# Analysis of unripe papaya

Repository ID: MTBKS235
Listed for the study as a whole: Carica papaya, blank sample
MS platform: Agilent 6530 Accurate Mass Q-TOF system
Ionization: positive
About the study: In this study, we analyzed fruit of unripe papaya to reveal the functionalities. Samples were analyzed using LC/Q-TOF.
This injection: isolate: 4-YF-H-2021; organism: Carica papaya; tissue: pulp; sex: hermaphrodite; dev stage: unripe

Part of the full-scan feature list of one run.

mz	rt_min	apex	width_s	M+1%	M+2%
178.121	26.15	5.5e3	6	-	-
127.071	26.20	6.5e3	3	9	-
163.059	26.22	6.0e3	1	-	-
231.249	26.25	5.4e3	2	-	-
388.181	26.26	4.2e3	5	-	-
110.008	26.27	7.5e3	222	-	-
151.034	26.36	4.8e3	219	-	-
228.266	26.41	4.0e3	7	-	-
387.177	26.58	1.6e4	5	29	6
425.133	26.58	4.7e3	5	27	16
409.159	26.59	4.3e3	6	-	-
239.126	26.61	6.9e3	375	-	-
127.071	26.81	8.1e3	322	-	-
149.022	26.95	6.5e3	6	-	-
177.053	26.96	1.2e4	6	14	-
223.095	26.97	5.0e3	6	16	-
387.177	26.99	1.1e4	14	-	-
302.303	27.08	1.6e4	5	21	-
640.341	27.15	4.9e3	8	-	-
331.000	27.21	4.7e3	7	16	-
329.002	27.21	1.3e4	7	-	-
327.005	27.22	1.3e4	8	-	-
219.193	27.62	1.2e4	6	16	-
236.220	27.62	4.4e3	4	-	-
107.069	27.64	6.8e3	6	-	-
520.335	27.75	1.0e4	5	30	7
446.250	27.75	5.4e3	5	30	-
415.208	27.76	1.9e4	5	29	7
432.235	27.77	1.8e4	5	28	6
129.126	27.98	1.3e4	6	11	-
111.116	27.98	6.8e3	7	-	-
520.336	28.10	8.3e4	5	29	-
496.336	28.48	4.4e3	5	35	-
111.116	28.61	2.0e4	6	-	-
285.152	28.61	4.4e3	7	-	-
199.167	28.62	3.1e4	6	15	2
497.339	28.90	1.1e4	6	-	-
496.336	28.91	3.8e4	6	-	-
231.157	28.94	1.4e4	6	15	-
304.297	29.13	4.1e4	5	24	4
223.062	29.22	5.0e3	6	-	-
297.080	29.23	5.5e3	6	-	-
330.334	29.36	2.3e4	5	22	-
221.116	29.39	4.2e3	6	-	-
270.313	29.43	5.5e3	8	-	-
515.362	29.45	6.2e3	6	50	-
493.350	29.53	8.1e3	7	64	-
471.337	29.61	1.1e4	7	51	-
523.355	29.63	5.7e3	6	-	-
522.351	29.65	1.9e4	6	-	-
449.323	29.69	1.4e4	7	51	-
219.192	29.74	4.2e3	6	-	-
427.311	29.78	1.7e4	7	16	-
267.157	29.80	9.7e3	6	-	-
427.813	29.80	7.5e3	7	-	-
405.799	29.88	6.1e3	7	33	-
405.298	29.89	1.4e4	7	-	-
748.535	29.99	7.8e3	6	43	12
704.510	30.07	9.1e3	7	40	12
405.291	30.07	4.4e3	7	-	-
337.213	30.08	4.4e3	5	34	-
418.292	30.09	4.6e3	6	-	-
404.276	30.10	7.9e3	5	-	-
660.484	30.19	8.2e3	7	39	11
616.458	30.29	8.3e3	7	41	-
402.354	30.34	1.0e4	5	-	-
572.432	30.39	8.9e3	7	33	10
207.172	30.41	5.7e3	7	-	-
226.214	30.47	1.2e4	6	-	-
528.406	30.51	1.1e4	7	32	8
267.170	30.52	7.6e3	6	19	-
279.229	30.56	7.5e3	6	21	-
484.381	30.61	1.1e4	7	-	-
440.355	30.73	1.2e4	7	30	-
327.075	30.83	8.6e3	6	-	-
396.329	30.83	1.1e4	7	25	-
352.303	30.91	8.4e3	7	22	-
308.277	30.94	6.5e3	7	-	-
291.250	30.94	4.3e3	7	22	-
247.225	31.00	5.0e3	7	-	-
460.323	31.05	4.6e3	6	34	-
284.329	31.13	1.0e4	10	26	-
332.328	31.14	1.3e4	6	26	-
452.319	31.14	1.8e5	5	24	4
435.292	31.14	4.7e3	6	33	-
295.224	31.21	5.7e3	7	27	-
295.224	31.49	6.8e3	5	-	-
358.365	31.53	7.9e3	5	-	-
298.178	31.60	6.0e3	6	26	-
330.261	31.81	4.8e3	19	-	-
460.323	31.84	6.7e3	6	33	-
465.278	31.85	5.0e3	7	30	9
259.189	31.94	1.3e4	6	18	-
326.375	31.99	4.9e3	5	32	-
389.109	32.05	1.2e4	5	40	25
297.080	32.05	1.1e4	5	-	-
223.062	32.05	3.9e3	5	-	-
371.098	32.06	1.9e4	6	33	25
163.074	32.07	2.2e4	9	-	-
374.193	32.07	6.4e3	7	-	-
163.130	32.07	5.7e3	351	-	-
365.134	32.07	3.9e3	7	-	-
343.151	32.07	1.6e4	6	23	-
360.178	32.09	6.1e3	7	29	-
522.245	32.29	4.4e3	6	38	-
340.391	32.33	2.9e4	5	25	4
430.385	32.35	6.6e3	6	25	-
228.230	32.44	4.7e4	6	16	-
419.312	32.45	1.2e4	50	-	-
280.160	32.47	1.0e4	4	18	-
922.010	32.49	3.0e4	1	21	-
419.317	32.51	1.2e4	6	31	7
273.191	32.51	9.1e3	2	-	-
163.137	32.51	4.2e3	2	-	-
310.203	32.58	4.8e3	3	-	-
281.167	32.59	4.8e3	2	-	-
149.023	32.60	1.1e5	6	9	-
317.112	32.60	4.4e3	4	-	-
279.157	32.61	2.1e5	4	17	2
205.085	32.61	7.0e4	6	13	-
310.199	32.61	4.5e3	6	-	-
301.140	32.62	9.1e3	7	-	-
127.072	32.72	4.4e3	68	-	-
400.374	32.85	4.9e3	5	-	-
261.108	32.88	4.2e3	45	-	-
418.292	32.94	5.9e3	5	-	-
163.130	33.00	5.2e3	86	-	-
312.360	33.05	2.6e4	9	24	-
420.315	33.18	6.5e3	54	20	-
255.249	33.19	1.5e4	6	13	-
254.246	33.22	8.2e4	6	-	-
370.198	33.23	1.8e4	5	26	5
239.126	33.27	7.1e3	53	-	-
600.463	33.39	4.0e3	8	36	-
300.989	33.43	4.3e3	6	-	-
242.245	33.44	6.1e3	6	22	-
369.124	33.51	5.4e3	6	29	-
312.363	33.52	4.2e3	1	-	-
556.440	33.53	5.2e3	6	32	12
254.247	33.53	9.5e3	7	-	-
512.412	33.65	5.7e3	7	-	-
337.214	33.67	3.9e3	6	-	-
468.386	33.76	7.2e3	7	29	-
239.127	33.77	6.9e3	65	-	-
424.359	33.85	9.7e3	6	38	-
403.229	33.86	8.1e4	5	21	4
434.271	33.86	1.9e4	6	27	6
425.211	33.87	1.8e4	6	24	6
329.156	33.87	1.5e4	5	-	-
461.282	33.87	4.1e3	5	-	-
361.219	33.87	3.9e3	5	-	-
441.185	33.88	7.8e3	6	29	13
306.263	33.94	5.9e3	6	21	12
363.307	33.95	4.2e3	7	29	-
380.334	33.95	1.4e4	7	-	-
289.235	33.95	1.1e4	6	-	-
171.145	33.95	4.0e3	17	-	-
336.309	34.00	2.2e4	7	-	-
319.281	34.00	1.0e4	7	-	-
280.261	34.01	4.2e4	6	19	-
337.313	34.01	4.7e3	6	-	-
111.116	34.03	5.7e3	6	-	-
199.167	34.04	1.5e4	6	16	-
304.247	34.04	1.1e4	7	22	-
287.219	34.04	1.0e4	7	19	-
275.255	34.08	1.0e4	7	-	-
292.282	34.08	6.7e3	6	25	-
489.224	34.24	5.3e4	5	31	8
506.250	34.24	2.7e4	5	34	8
520.266	34.24	6.6e3	5	39	-
547.276	34.24	1.5e4	5	42	10
388.391	34.26	1.7e4	5	32	-
339.229	34.29	6.7e3	5	26	-
280.261	34.31	9.5e3	9	26	-
463.127	34.44	4.6e3	5	45	-
445.116	34.45	5.2e3	5	44	-
327.251	34.50	5.3e3	31	-	-
268.261	34.50	1.8e4	5	19	4
340.391	34.54	6.7e4	8	26	-
279.157	34.55	4.5e3	121	-	-
488.391	34.55	4.8e4	33	30	6
663.449	34.55	5.1e3	67	-	-
502.406	34.61	6.8e3	41	-	-
239.127	34.61	6.1e3	65	-	-
352.317	34.63	5.6e3	9	-	-
357.240	34.81	4.1e3	5	31	-
177.126	34.81	6.2e3	5	21	-
419.313	34.89	4.7e4	64	28	6
350.323	34.96	4.7e3	14	-	-
394.349	35.00	3.9e3	13	-	-
256.261	35.17	7.4e4	5	18	-
457.285	35.26	7.7e3	7	23	-
398.230	35.26	3.5e5	6	25	4
420.211	35.26	1.1e4	6	29	-
436.185	35.26	7.8e3	6	26	14
149.022	35.27	2.1e4	6	11	-
456.282	35.27	2.4e4	6	-	-
498.293	35.28	4.9e3	6	-	-
311.162	35.51	4.0e3	5	-	-
368.423	35.64	5.8e5	7	27	3
